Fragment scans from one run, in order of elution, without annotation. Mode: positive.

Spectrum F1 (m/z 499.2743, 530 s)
#            m/z (Th)     I(rel)
--------------------------------------
1            162.9086     12
2            173.0760     16
3            282.8145     16
4            342.0744     12
5            355.2864     13
6            424.8501     12
7            445.3161     13
8            484.8163     31
9            497.3785     30
10           499.2750     100

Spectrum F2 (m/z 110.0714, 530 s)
#            m/z (Th)     I(rel)
--------------------------------------
1            108.8747     3
2            109.0783     58
3            110.0699     100

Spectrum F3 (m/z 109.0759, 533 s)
#            m/z (Th)     I(rel)
--------------------------------------
1            93.0379      41
2            109.0743     100

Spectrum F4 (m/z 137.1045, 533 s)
#            m/z (Th)     I(rel)
--------------------------------------
1            76.9322      36
2            137.1019     100

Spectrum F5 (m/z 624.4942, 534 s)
#            m/z (Th)     I(rel)
--------------------------------------
1            95.0839      8
2            101.0737     8
3            142.0848     8
4            283.2637     9
5            291.1580     8
6            302.2422     14
7            376.2835     9
8            377.2839     11
9            622.0291     27
10           624.4971     100

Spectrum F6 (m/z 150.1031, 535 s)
#            m/z (Th)     I(rel)
--------------------------------------
1            84.2481      4
2            150.1001     100

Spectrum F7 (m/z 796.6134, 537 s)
#            m/z (Th)     I(rel)
--------------------------------------
1            117.1050     2
2            227.2002     100
3            227.2381     5
4            228.2029     12
5            229.2090     3
6            740.9807     3
7            796.6107     72

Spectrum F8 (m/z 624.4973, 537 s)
#            m/z (Th)     I(rel)
--------------------------------------
1            110.0946     2
2            161.1315     1
3            232.2175     2
4            308.2198     10
5            334.2790     4
6            376.2831     8
7            377.2873     3
8            402.3334     7
9            622.0350     1
10           624.5004     100

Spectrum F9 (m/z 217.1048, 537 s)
#            m/z (Th)     I(rel)
--------------------------------------
1            136.0741     15
2            217.1021     100

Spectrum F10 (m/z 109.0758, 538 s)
#            m/z (Th)     I(rel)
--------------------------------------
1            107.7808     12
2            109.0755     100

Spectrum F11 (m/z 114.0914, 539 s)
#            m/z (Th)     I(rel)
--------------------------------------
1            113.0693     13
2            114.0918     100

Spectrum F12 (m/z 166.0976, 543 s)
#            m/z (Th)     I(rel)
--------------------------------------
1            108.0437     16
2            124.0870     68
3            125.0817     19
4            126.0881     23
5            166.0951     100

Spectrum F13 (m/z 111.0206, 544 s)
#            m/z (Th)     I(rel)
--------------------------------------
1            106.0131     100
2            108.5155     81

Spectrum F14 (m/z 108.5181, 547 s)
#            m/z (Th)     I(rel)
--------------------------------------
1            78.7222      16
2            99.5100      100

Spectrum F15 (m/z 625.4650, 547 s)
#            m/z (Th)     I(rel)
--------------------------------------
1            109.0991     21
2            132.9860     15
3            157.0839     19
4            190.9048     26
5            263.1880     14
6            340.8159     13
7            349.7735     14
8            366.8919     17
9            622.0350     29
10           625.4637     100

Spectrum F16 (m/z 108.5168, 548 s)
#            m/z (Th)     I(rel)
--------------------------------------
1            108.0455     95
2            108.5184     100

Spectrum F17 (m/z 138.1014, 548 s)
#            m/z (Th)     I(rel)
--------------------------------------
1            137.1061     58
2            138.1020     100

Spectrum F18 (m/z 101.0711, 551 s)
#            m/z (Th)     I(rel)
--------------------------------------
1            101.0710     100
2            101.0891     21

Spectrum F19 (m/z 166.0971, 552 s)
#            m/z (Th)     I(rel)
--------------------------------------
1            83.0603      12
2            120.0637     18
3            124.0870     30
4            125.0665     11
5            126.0850     8
6            147.9560     8
7            166.0951     100

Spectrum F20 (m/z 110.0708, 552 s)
#            m/z (Th)     I(rel)
--------------------------------------
1            100.9291     5
2            110.0719     100

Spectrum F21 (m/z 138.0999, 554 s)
#            m/z (Th)     I(rel)
--------------------------------------
1            111.0900     100

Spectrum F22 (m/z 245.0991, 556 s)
#            m/z (Th)     I(rel)
--------------------------------------
1            95.0858      13
2            245.1007     100

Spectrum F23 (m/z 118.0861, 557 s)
#            m/z (Th)     I(rel)
--------------------------------------
1            75.0560      22
2            118.0842     100

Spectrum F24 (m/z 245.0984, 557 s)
#            m/z (Th)     I(rel)
--------------------------------------
1            124.0836     17
2            144.9766     5
3            245.0977     100

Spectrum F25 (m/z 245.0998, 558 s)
#            m/z (Th)     I(rel)
--------------------------------------
1            134.0642     3
2            174.9972     4
3            202.1337     15
4            203.9704     7
5            226.9807     18
6            227.1180     13
7            245.0993     100

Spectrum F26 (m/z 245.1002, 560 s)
#            m/z (Th)     I(rel)
--------------------------------------
1            107.9678     15
2            124.0865     14
3            166.9644     12
4            179.9774     18
5            180.9702     17
6            187.0042     16
7            199.0635     12
8            207.9133     17
9            228.9713     11
10           245.1020     100

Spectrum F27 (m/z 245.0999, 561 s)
#            m/z (Th)     I(rel)
--------------------------------------
1            122.0756     17
2            245.0996     100

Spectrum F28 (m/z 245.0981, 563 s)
#            m/z (Th)     I(rel)
--------------------------------------
1            100.0432     18
2            124.0842     15
3            200.8652     5
4            223.8786     3
5            228.0862     7
6            229.1040     8
7            245.0996     100

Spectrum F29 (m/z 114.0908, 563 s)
#            m/z (Th)     I(rel)
--------------------------------------
1            88.1125      5
2            114.0934     100

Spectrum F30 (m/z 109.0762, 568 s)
#            m/z (Th)     I(rel)
--------------------------------------
1            99.5096      29
2            109.0775     100

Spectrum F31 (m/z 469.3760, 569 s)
#            m/z (Th)     I(rel)
--------------------------------------
1            106.9550     14
2            175.0000     13
3            175.0376     16
4            248.0128     11
5            251.1746     12
6            277.1699     11
7            287.1756     12
8            298.9775     11
9            404.7652     9
10           469.3797     100

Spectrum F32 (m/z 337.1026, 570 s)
#            m/z (Th)     I(rel)
--------------------------------------
1            226.1126     4
2            264.8866     9
3            272.9603     7
4            337.1017     100

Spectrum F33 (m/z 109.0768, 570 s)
#            m/z (Th)     I(rel)
--------------------------------------
1            108.0557     24
2            109.0764     100

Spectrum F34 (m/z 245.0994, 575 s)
#            m/z (Th)     I(rel)
--------------------------------------
1            80.9493      18
2            124.0823     14
3            124.1650     17
4            136.9957     15
5            180.9548     16
6            188.0281     14
7            245.0976     100

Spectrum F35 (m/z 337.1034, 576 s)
#            m/z (Th)     I(rel)
--------------------------------------
1            163.0305     18
2            171.0265     17
3            200.9749     10
4            218.8999     11
5            269.1425     10
6            302.9224     16
7            318.0701     16
8            319.2920     9
9            337.1071     100

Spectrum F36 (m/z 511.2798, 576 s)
#            m/z (Th)     I(rel)
--------------------------------------
1            101.0581     12
2            123.1195     10
3            142.9391     100
4            144.0553     15
5            144.9357     13
6            178.9947     12
7            281.8978     14
8            305.1318     9
9            344.9080     10
10           509.3605     17

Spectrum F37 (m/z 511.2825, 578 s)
#            m/z (Th)     I(rel)
--------------------------------------
1            142.9377     100
2            160.9277     7
3            160.9490     15
4            178.9619     5
5            216.9192     7
6            343.1296     5
7            370.9768     5
8            452.9938     6
9            469.4658     6
10           511.2768     14

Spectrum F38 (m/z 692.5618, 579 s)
#            m/z (Th)     I(rel)
--------------------------------------
1            95.0831      3
2            231.9286     3
3            234.2253     3
4            320.8647     3
5            334.2736     9
6            376.2842     15
7            377.2816     3
8            402.3357     8
9            403.3316     4
10           692.5617     100

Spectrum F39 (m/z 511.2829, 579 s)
#            m/z (Th)     I(rel)
--------------------------------------
1            82.9439      5
2            142.9391     100
3            142.9880     5
4            160.9481     24
5            290.9810     5
6            370.2996     6
7            445.3539     5
8            465.8150     5
9            469.3691     6
10           511.2839     28

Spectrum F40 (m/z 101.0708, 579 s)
#            m/z (Th)     I(rel)
--------------------------------------
1            95.5987      2
2            101.0704     100

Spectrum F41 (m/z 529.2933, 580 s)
#            m/z (Th)     I(rel)
--------------------------------------
1            90.9794      27
2            142.9375     100
3            144.9296     20
4            190.9000     55
5            191.8932     26
6            387.1623     22
7            511.2825     99
8            512.2767     23
9            527.3946     40
10           529.2869     33

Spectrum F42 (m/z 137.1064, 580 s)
#            m/z (Th)     I(rel)
--------------------------------------
1            108.0558     33
2            137.1066     100

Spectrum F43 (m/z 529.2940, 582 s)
#            m/z (Th)     I(rel)
--------------------------------------
1            132.0526     25
2            142.9396     100
3            145.1220     18
4            208.8901     24
5            208.9170     21
6            246.9696     22
7            376.9035     22
8            511.2782     66
9            512.2841     20
10           527.3839     20

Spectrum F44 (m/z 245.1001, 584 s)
#            m/z (Th)     I(rel)
--------------------------------------
1            90.9799      10
2            107.9682     22
3            124.0865     18
4            202.9958     20
5            245.1009     100

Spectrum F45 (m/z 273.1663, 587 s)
#            m/z (Th)     I(rel)
--------------------------------------
1            100.0733     100
2            117.9547     79
3            157.0880     58
4            237.1553     75

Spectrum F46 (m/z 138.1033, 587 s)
#            m/z (Th)     I(rel)
--------------------------------------
1            80.9496      100

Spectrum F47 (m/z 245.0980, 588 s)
#            m/z (Th)     I(rel)
--------------------------------------
1            124.0883     55
2            158.9586     23
3            165.1104     37
4            226.1829     7
5            245.0999     100

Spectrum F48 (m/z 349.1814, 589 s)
#            m/z (Th)     I(rel)
--------------------------------------
1            282.0981     2
2            287.0663     11
3            290.1467     7
4            291.2681     6
5            297.2427     2
6            302.8377     6
7            321.0892     4
8            347.1730     14
9            347.2216     8
10           349.1850     100

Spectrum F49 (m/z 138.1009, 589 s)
#            m/z (Th)     I(rel)
--------------------------------------
1            80.9481      31
2            138.1013     100

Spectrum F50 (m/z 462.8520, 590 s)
#            m/z (Th)     I(rel)
--------------------------------------
1            90.9762      67
2            123.0404     40
3            156.9990     31
4            158.9637     93
5            226.9495     100
6            229.0046     33
7            243.0234     36
8            294.9373     37
9            308.9518     33
10           370.8598     39

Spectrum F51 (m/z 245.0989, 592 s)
#            m/z (Th)     I(rel)
--------------------------------------
1            158.9575     7
2            177.0498     9
3            204.1248     15
4            225.2872     3
5            245.0994     100

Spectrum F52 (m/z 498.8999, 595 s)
#            m/z (Th)     I(rel)
--------------------------------------
1            158.9643     51
2            226.9514     100
3            227.9508     11
4            260.9414     18
5            305.8584     12
6            332.9178     14
7            362.9288     19
8            364.9553     12
9            430.9126     13
10           454.8534     16

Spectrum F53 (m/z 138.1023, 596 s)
#            m/z (Th)     I(rel)
--------------------------------------
1            97.0858      8
2            138.1036     100

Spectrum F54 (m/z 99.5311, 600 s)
#            m/z (Th)     I(rel)
--------------------------------------
1            79.0171      39
2            87.0046      20
3            88.0015      5
4            88.0237      99
5            90.9523      5
6            96.0092      17
7            96.9365      2
8            97.0287      100
9            98.0068      4

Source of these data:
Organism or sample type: Homo sapiens
Instrument: maXis
Study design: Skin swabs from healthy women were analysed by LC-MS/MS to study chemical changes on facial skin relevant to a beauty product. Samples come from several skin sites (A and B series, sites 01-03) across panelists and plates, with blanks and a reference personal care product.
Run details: clinical group: healthy; extract: ethanol-water 1:1; method: C18 reverse phase, ESI positive, maXis; material: facial skin swab
Title: Shiseido skin samples
